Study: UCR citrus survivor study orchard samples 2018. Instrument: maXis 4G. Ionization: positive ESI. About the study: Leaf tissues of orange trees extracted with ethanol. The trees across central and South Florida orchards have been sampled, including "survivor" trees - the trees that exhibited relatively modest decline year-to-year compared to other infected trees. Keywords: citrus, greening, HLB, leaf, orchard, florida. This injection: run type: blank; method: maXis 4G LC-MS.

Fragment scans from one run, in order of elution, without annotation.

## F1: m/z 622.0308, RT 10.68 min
145.906 12
184.890 16
227.923 15
280.904 11
289.941 14
290.004 10
311.948 12
321.920 9
375.296 10
474.340 10
499.770 9
619.445 11
619.554 10
622.029 100

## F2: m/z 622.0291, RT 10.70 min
119.042 11
132.986 9
204.969 10
209.076 9
213.946 8
229.918 10
267.935 13
272.992 10
284.840 9
329.953 13
361.220 10
435.263 9
539.999 17
622.035 100

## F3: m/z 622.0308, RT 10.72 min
140.897 8
144.998 9
226.968 9
251.144 15
269.950 9
277.181 9
301.080 8
331.949 14
352.096 9
365.267 13
377.143 10
393.298 17
416.962 13
622.035 100

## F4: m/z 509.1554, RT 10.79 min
111.081 5
180.149 5
199.007 4
229.082 5
244.955 4
251.072 31
281.079 100
282.082 8
282.944 4
284.091 4
299.090 16
327.283 4
329.794 4
390.162 5

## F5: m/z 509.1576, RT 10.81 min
180.925 9
190.095 10
203.096 9
205.043 13
251.066 71
252.066 16
256.278 10
281.082 100
282.085 23
299.090 12
339.152 11
489.397 10
507.297 13
507.372 13

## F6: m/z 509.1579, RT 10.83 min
176.040 10
213.055 10
251.068 44
252.072 11
265.095 16
269.076 13
281.080 100
299.089 15
333.004 10
356.799 11
434.128 10
436.175 10
455.227 10
467.145 13

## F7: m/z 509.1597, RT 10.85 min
137.128 7
158.922 7
167.065 7
250.116 9
251.067 28
252.082 11
259.075 6
277.180 9
281.081 100
282.080 17
299.085 7
325.165 7
442.893 6
471.317 7

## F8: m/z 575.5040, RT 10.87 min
123.045 14
159.041 14
243.171 22
253.143 20
261.180 24
345.239 100
349.138 86
350.142 17
432.360 18
487.530 14
517.259 14
573.287 30
573.398 14
573.499 20

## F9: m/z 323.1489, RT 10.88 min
123.079 19
185.059 25
213.056 26
221.116 20
227.071 19
239.072 20
243.063 29
271.099 58
279.887 17
281.085 83
282.084 37
297.111 46
321.239 27
323.149 100

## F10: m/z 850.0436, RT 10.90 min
241.038 19
247.900 15
297.929 20
345.238 16
369.938 19
382.311 17
389.230 22
406.200 19
450.954 19
574.989 17
660.808 17
807.178 16
808.001 100
809.027 18

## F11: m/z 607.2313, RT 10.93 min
77.881 8
82.945 10
203.106 7
217.108 8
236.829 7
243.174 15
246.028 8
255.116 8
313.230 8
340.151 8
346.257 13
349.141 100
350.153 17
605.254 8

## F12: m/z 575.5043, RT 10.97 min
123.047 11
123.112 11
125.056 16
191.098 11
191.987 11
231.167 11
243.175 11
272.052 13
345.241 58
346.243 38
349.142 100
350.144 27
573.294 15
573.539 19

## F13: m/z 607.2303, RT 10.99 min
109.100 14
119.086 16
285.021 16
311.151 17
345.235 17
349.140 100
350.146 31
385.182 14
448.226 17
573.481 16
604.500 17
605.266 23
605.419 14
605.462 16

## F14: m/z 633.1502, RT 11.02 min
149.048 2
223.062 2
225.062 2
267.000 2
287.017 2
299.085 2
349.146 3
355.064 2
357.070 3
371.110 2
372.104 2
373.099 2
374.099 2
633.150 100

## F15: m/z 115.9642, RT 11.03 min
76.933 26
92.951 32
115.963 100

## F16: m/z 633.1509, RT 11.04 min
80.058 1
133.999 2
200.893 1
223.066 6
225.047 4
268.995 2
297.080 2
338.103 2
361.035 2
372.102 6
373.109 3
404.194 2
445.309 2
633.153 100

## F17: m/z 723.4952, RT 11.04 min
135.112 19
148.996 40
197.086 12
262.216 12
306.282 16
386.300 13
575.491 13
596.428 13
596.483 19
597.490 54
601.522 21
713.021 14
721.482 18
723.490 100

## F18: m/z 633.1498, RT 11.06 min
123.079 5
211.096 4
279.103 4
280.280 5
295.083 5
300.065 6
346.100 5
350.181 4
372.097 6
432.177 5
507.404 5
609.041 4
631.477 5
633.151 100

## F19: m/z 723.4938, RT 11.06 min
133.102 8
148.997 55
192.182 8
194.086 9
283.281 8
451.757 8
575.507 10
576.510 9
595.469 14
597.486 17
602.541 9
652.986 8
721.489 13
723.503 100

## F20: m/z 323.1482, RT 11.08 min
139.079 15
185.061 12
187.038 17
199.038 20
227.073 13
239.069 27
241.051 25
259.897 12
281.079 100
282.085 23
299.007 12
299.088 14
321.147 18
323.149 79

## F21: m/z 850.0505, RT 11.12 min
131.075 13
154.122 11
184.073 16
247.927 10
262.924 11
271.125 12
299.925 14
460.971 13
506.239 10
588.509 11
601.532 13
788.963 11
808.000 100
808.990 18

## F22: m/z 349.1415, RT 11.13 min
99.041 7
112.990 7
113.071 8
151.146 7
191.081 10
213.067 8
213.104 7
215.090 8
228.980 7
291.118 7
307.153 8
346.899 10
347.122 7
349.146 100

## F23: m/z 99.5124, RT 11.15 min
78.997 30
88.005 56
97.009 100
97.925 5
98.004 28

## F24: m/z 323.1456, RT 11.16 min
182.138 11
183.078 19
185.061 12
203.174 12
255.066 21
259.103 13
261.898 11
281.081 100
282.084 20
285.112 10
297.107 12
299.095 10
321.160 11
323.147 40

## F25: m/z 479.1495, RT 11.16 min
80.946 11
113.020 11
151.146 15
155.094 12
251.069 100
252.072 24
269.084 17
274.971 10
311.113 14
343.978 11
410.256 12
418.730 14
437.230 12
476.300 14

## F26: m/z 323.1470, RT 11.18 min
147.118 19
195.097 20
223.136 21
225.101 18
229.084 18
239.076 18
241.045 28
265.097 65
271.096 42
281.078 100
282.078 43
285.120 19
321.143 32
323.152 65

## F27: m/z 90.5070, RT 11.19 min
78.999 100
88.004 39
89.001 51

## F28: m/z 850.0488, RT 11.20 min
135.045 15
155.067 14
178.164 17
283.019 16
296.971 12
341.310 16
473.202 15
498.847 14
589.526 16
620.535 15
808.003 100
808.956 13
847.424 20
850.050 30

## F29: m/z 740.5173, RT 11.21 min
148.997 13
179.068 7
306.280 100
307.283 28
337.275 37
338.282 8
363.170 6
413.265 7
613.481 19
719.463 15
720.458 10
737.478 20
738.415 9
738.477 12

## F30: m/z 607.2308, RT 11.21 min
97.063 13
123.077 13
194.888 13
230.051 13
267.191 18
283.846 13
313.160 16
340.212 13
349.142 100
350.149 53
363.306 13
378.308 20
565.505 13
605.570 17

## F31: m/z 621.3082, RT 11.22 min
123.042 12
165.090 7
226.957 8
245.940 7
432.200 11
446.225 7
460.229 12
461.228 13
477.988 9
533.264 11
540.036 10
561.276 36
562.294 14
621.311 100

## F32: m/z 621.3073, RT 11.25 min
125.991 15
195.062 12
212.915 17
247.909 15
311.307 19
325.167 12
329.948 15
345.240 14
351.952 17
360.333 12
450.210 13
461.251 13
540.008 19
621.302 100

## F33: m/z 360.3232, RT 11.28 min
81.028 37
97.066 57
160.910 33
184.894 100
184.977 41
226.954 37
243.082 42
255.120 46
259.175 47
307.112 36
325.159 27
337.958 38
342.242 28
358.378 59

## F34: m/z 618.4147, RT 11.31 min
123.041 78
211.137 37
223.069 51
276.149 37
281.084 97
284.809 39
285.133 37
309.182 58
331.956 48
361.329 100
540.006 38
550.962 41
615.356 53
616.495 56

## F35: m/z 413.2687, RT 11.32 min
119.084 15
137.056 24
193.083 14
213.117 18
216.992 13
265.113 16
281.140 17
337.168 15
377.318 13
399.106 20
411.206 18
411.267 13
411.387 20
413.269 100

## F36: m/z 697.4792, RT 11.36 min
111.118 15
133.100 16
135.116 13
155.011 17
165.167 17
259.206 17
313.276 35
421.274 15
570.503 30
571.472 69
572.473 46
573.489 18
575.511 100
576.507 43

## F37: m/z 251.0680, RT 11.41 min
80.945 5
82.943 7
123.041 10
143.018 12
179.067 10
193.080 8
194.085 11
195.062 14
199.896 10
204.109 8
251.071 100

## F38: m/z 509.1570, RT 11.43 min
123.039 13
127.114 12
214.905 12
221.115 19
251.069 34
256.260 30
266.271 14
281.082 100
282.079 56
314.975 13
323.108 13
379.156 14
393.267 13
470.399 12

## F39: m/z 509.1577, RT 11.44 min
181.080 9
213.057 9
251.071 41
252.044 8
252.089 10
281.079 100
282.079 17
283.091 12
299.083 21
321.217 11
417.245 10
473.429 13
507.200 11
507.408 12

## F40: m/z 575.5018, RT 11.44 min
81.030 32
101.071 21
191.057 21
243.171 29
245.199 24
345.243 67
349.140 100
350.143 56
405.773 24
405.911 24
421.233 30
531.098 26
549.283 35
575.503 58

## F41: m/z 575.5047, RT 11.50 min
81.031 70
85.068 19
95.085 18
109.099 16
125.057 27
243.171 27
253.149 19
298.126 18
345.239 86
349.140 100
350.141 38
403.192 18
405.206 17
575.510 91

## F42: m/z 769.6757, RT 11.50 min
120.965 21
138.027 21
178.999 31
181.000 32
213.005 23
214.984 29
228.999 25
233.019 19
237.117 29
353.231 22
397.220 20
466.954 20
643.517 27
769.675 100

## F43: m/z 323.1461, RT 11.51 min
97.099 9
183.045 12
183.079 14
191.037 18
239.067 23
241.048 43
253.066 10
255.063 26
265.142 9
281.079 100
285.119 16
287.122 10
297.110 26
323.145 21

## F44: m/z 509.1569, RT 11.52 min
119.082 13
139.083 10
213.058 10
251.067 52
265.083 9
281.081 100
282.080 22
283.125 10
285.044 9
299.086 15
306.893 10
346.793 10
437.220 9
507.289 11

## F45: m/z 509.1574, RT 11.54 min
155.891 18
169.087 13
179.073 16
202.016 16
251.070 42
270.093 15
281.080 100
282.081 32
299.085 21
361.155 21
416.912 16
497.971 13
507.262 15
507.315 15

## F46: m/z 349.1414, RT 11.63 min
105.075 7
125.050 5
147.119 4
181.086 5
192.875 4
194.086 4
228.029 4
245.081 4
247.164 4
303.147 4
322.029 4
347.146 12
347.176 10
349.140 100

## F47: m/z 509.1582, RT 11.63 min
123.044 14
169.085 12
191.034 13
251.069 40
252.066 23
253.074 17
265.259 15
281.077 100
282.087 17
299.084 20
300.085 13
314.916 14
437.138 13
447.301 13

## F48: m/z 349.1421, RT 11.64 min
135.926 6
157.021 5
158.964 6
164.080 6
188.084 7
191.101 5
235.004 6
245.078 5
250.158 5
297.249 5
308.184 6
330.153 5
347.262 8
349.144 100

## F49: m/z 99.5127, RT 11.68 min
76.930 10
78.999 11
84.000 9
88.004 100
89.001 16
97.010 74
98.006 23

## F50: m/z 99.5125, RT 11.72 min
78.999 74
79.994 7
87.965 9
88.006 61
89.003 24
97.009 100
98.008 7

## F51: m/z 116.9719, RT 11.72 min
92.949 89
116.972 100

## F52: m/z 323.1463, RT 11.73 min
111.082 25
146.062 26
155.161 20
188.156 20
211.070 21
239.064 24
240.092 21
259.107 22
275.201 21
281.080 100
297.108 38
299.084 27
311.128 35
321.099 22

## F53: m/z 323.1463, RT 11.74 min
171.082 15
178.088 16
213.056 21
214.070 17
226.099 18
229.046 16
239.075 22
241.050 41
255.069 30
271.091 18
281.082 83
282.086 24
321.209 18
323.151 100

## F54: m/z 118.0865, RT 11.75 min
76.932 59
94.942 11
118.087 100

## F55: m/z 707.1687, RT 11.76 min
251.982 19
293.139 18
300.064 22
308.154 28
385.202 20
562.818 18
576.506 20
577.521 18
579.515 32
579.559 24
704.503 18
704.682 20
705.551 30
707.177 100

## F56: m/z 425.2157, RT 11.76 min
80.946 30
163.082 16
163.098 17
190.925 17
195.104 16
223.103 24
237.120 23
275.164 17
286.904 19
295.150 18
295.790 19
359.266 17
423.207 49
425.218 100

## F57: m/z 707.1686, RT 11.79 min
149.048 2
207.034 1
224.065 2
225.046 3
299.060 2
356.077 2
371.100 4
372.105 2
373.099 3
431.097 2
445.121 2
577.521 3
578.522 2
707.170 100

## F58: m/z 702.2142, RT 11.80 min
223.063 46
285.010 16
297.085 20
299.063 16
355.070 50
371.100 67
372.097 19
429.088 22
445.119 38
446.120 19
573.507 17
575.505 100
576.504 27
577.511 16

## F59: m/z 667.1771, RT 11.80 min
104.993 17
221.084 21
225.041 32
239.097 53
341.020 17
355.063 19
356.069 15
357.066 16
359.026 48
360.037 29
365.153 15
429.091 100
430.090 40
665.578 19

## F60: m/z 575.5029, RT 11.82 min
80.949 16
163.148 14
193.089 11
209.119 13
243.174 21
265.103 12
345.241 23
349.139 100
573.208 12
573.288 15
573.317 13
573.442 24
573.491 72
575.495 38

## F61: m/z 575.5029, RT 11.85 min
85.100 9
95.085 8
121.030 10
179.018 9
237.115 9
250.226 9
325.125 8
345.244 17
349.138 26
383.187 8
411.240 8
513.396 9
572.480 8
573.496 100

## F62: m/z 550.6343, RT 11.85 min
123.043 5
125.134 5
184.888 6
236.173 5
238.115 5
282.271 10
295.233 5
297.283 5
298.340 7
321.154 6
477.237 5
493.314 5
537.002 6
550.630 100

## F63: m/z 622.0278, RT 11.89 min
123.035 12
190.007 8
227.926 11
243.947 9
263.199 8
280.282 11
331.952 9
340.359 10
389.308 8
393.967 11
419.237 8
477.980 11
619.437 9
622.032 100

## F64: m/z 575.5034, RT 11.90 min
123.046 18
137.060 10
161.088 10
183.099 23
243.179 13
311.147 11
324.148 11
331.243 11
349.146 32
350.147 13
371.183 10
573.332 11
573.496 100
575.509 37

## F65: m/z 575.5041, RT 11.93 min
106.074 11
123.041 20
140.077 11
197.117 14
243.066 22
349.146 28
384.223 13
556.515 11
566.901 14
573.262 13
573.299 26
573.444 12
573.503 100
575.503 41

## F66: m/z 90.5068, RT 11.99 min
78.998 21
83.996 22
84.998 19
88.006 100
88.111 33
89.005 51

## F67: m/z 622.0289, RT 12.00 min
149.057 19
151.112 14
189.959 12
206.951 13
237.115 13
239.086 14
248.915 14
263.168 14
269.936 20
399.286 14
455.983 13
461.244 18
619.428 18
622.031 100

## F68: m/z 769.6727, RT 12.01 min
164.989 44
179.000 61
180.978 21
180.999 16
184.888 16
194.994 36
197.009 18
198.004 16
210.999 19
213.007 18
214.987 16
228.997 21
456.197 15
769.677 100

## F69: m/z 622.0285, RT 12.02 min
151.151 6
193.079 6
207.172 8
209.113 8
225.107 8
269.996 9
290.942 8
355.070 9
450.791 9
540.001 7
619.425 8
619.489 18
619.551 8
622.028 100

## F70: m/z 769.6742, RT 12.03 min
123.044 17
164.986 34
175.148 14
179.001 47
180.001 15
194.995 35
196.998 15
197.014 22
210.990 25
213.002 17
214.986 16
229.002 24
302.086 12
769.674 100

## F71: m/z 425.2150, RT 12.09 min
124.047 17
125.030 17
137.060 11
157.118 10
179.074 14
193.089 11
197.079 12
295.154 19
345.231 11
367.147 11
408.405 11
423.201 17
423.244 28
425.215 100

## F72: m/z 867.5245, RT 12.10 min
93.072 20
111.080 26
122.977 23
153.052 18
240.053 24
249.005 25
283.158 20
298.984 20
340.183 31
465.267 18
607.304 22
641.511 30
642.516 45
867.532 100

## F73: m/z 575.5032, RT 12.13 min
81.032 13
124.046 11
153.055 11
195.098 18
251.123 13
295.143 11
312.976 12
345.238 28
349.145 31
367.148 12
543.869 15
573.292 35
573.429 12
573.505 100

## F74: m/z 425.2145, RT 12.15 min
123.120 12
137.061 11
181.048 12
184.885 14
193.083 29
209.070 12
237.111 12
251.086 12
295.160 16
318.098 16
365.231 14
375.245 14
423.212 50
425.214 100

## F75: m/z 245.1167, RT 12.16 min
116.971 6
124.085 24
131.049 26
132.826 8
158.968 7
179.978 11
187.037 7
189.054 24
191.067 14
201.057 13
210.880 8
215.890 11
216.116 6
245.119 100

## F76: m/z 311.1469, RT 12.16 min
123.043 36
125.017 25
132.080 19
151.074 33
179.069 20
180.075 21
181.103 21
201.091 19
219.865 19
251.123 24
304.932 28
306.904 24
309.132 56
311.144 100

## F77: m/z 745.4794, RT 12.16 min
123.041 13
148.996 64
149.132 12
193.086 14
279.161 12
306.274 19
307.274 17
308.293 25
467.257 14
599.515 14
617.501 13
621.495 26
623.514 11
745.483 100

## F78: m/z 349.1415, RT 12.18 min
123.022 8
135.931 9
162.911 9
169.047 8
199.101 6
230.079 6
261.182 7
277.147 11
291.159 10
299.200 6
306.242 11
347.176 7
347.206 11
349.143 100

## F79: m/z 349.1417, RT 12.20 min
101.047 4
170.160 3
209.123 3
229.098 4
230.997 3
233.108 4
287.180 4
291.166 4
293.135 6
307.143 4
329.151 5
347.151 4
347.221 5
349.142 100

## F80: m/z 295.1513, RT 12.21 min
128.986 12
143.100 12
151.065 10
158.970 12
185.057 11
201.941 14
205.159 15
236.108 14
237.112 52
287.067 10
293.045 12
293.126 15
293.170 20
295.150 100

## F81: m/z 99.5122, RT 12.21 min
78.998 9
87.963 9
88.006 54
88.064 8
92.006 10
96.987 10
97.011 100
98.009 22

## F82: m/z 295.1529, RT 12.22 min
81.069 10
90.975 9
165.089 9
177.087 10
179.069 10
181.086 12
195.103 16
213.027 14
233.907 10
235.135 13
237.112 17
274.055 11
293.130 16
295.153 100

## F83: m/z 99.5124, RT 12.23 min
78.999 17
79.997 7
85.932 4
88.004 20
97.010 100
98.006 12

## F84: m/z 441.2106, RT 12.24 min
123.041 31
137.060 42
179.069 25
193.089 23
209.070 28
237.110 21
239.088 18
251.127 23
253.152 22
295.153 24
319.071 18
367.177 18
439.241 63
441.209 100

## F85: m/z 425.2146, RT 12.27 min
115.076 27
122.037 26
129.989 28
146.991 30
184.133 28
223.094 33
235.134 36
293.181 35
318.207 32
321.235 27
335.194 29
379.783 28
423.191 100
423.232 65

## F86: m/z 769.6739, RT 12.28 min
164.985 18
165.982 15
179.000 72
194.999 51
195.995 15
210.990 32
213.002 25
214.989 18
229.001 18
489.239 30
490.244 19
720.233 14
767.457 74
769.669 100

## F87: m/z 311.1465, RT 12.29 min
111.084 20
181.066 16
181.084 38
196.067 17
221.113 23
237.114 21
245.081 26
251.073 18
253.110 30
257.079 34
263.165 32
271.092 21
309.134 56
311.147 100

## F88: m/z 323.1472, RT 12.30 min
209.074 15
220.871 20
241.051 50
243.070 16
253.081 15
255.068 31
261.963 16
265.115 19
271.097 18
281.079 70
282.078 20
311.122 23
321.133 15
323.147 100

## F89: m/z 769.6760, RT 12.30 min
164.987 33
179.000 49
180.978 14
194.995 40
196.973 18
197.010 26
198.992 11
210.994 14
262.977 11
311.145 16
489.226 13
767.463 95
767.531 23
769.674 100

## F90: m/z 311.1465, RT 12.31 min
85.027 14
99.043 13
121.066 31
123.083 13
175.044 13
179.069 18
195.087 14
215.042 23
252.064 13
286.019 18
309.131 37
309.161 40
309.233 14
311.147 100

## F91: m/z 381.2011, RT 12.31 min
193.085 13
215.035 19
229.086 9
243.103 10
245.079 9
251.122 9
257.084 32
258.089 10
271.101 18
313.141 100
314.153 30
323.193 11
337.162 13
363.332 17
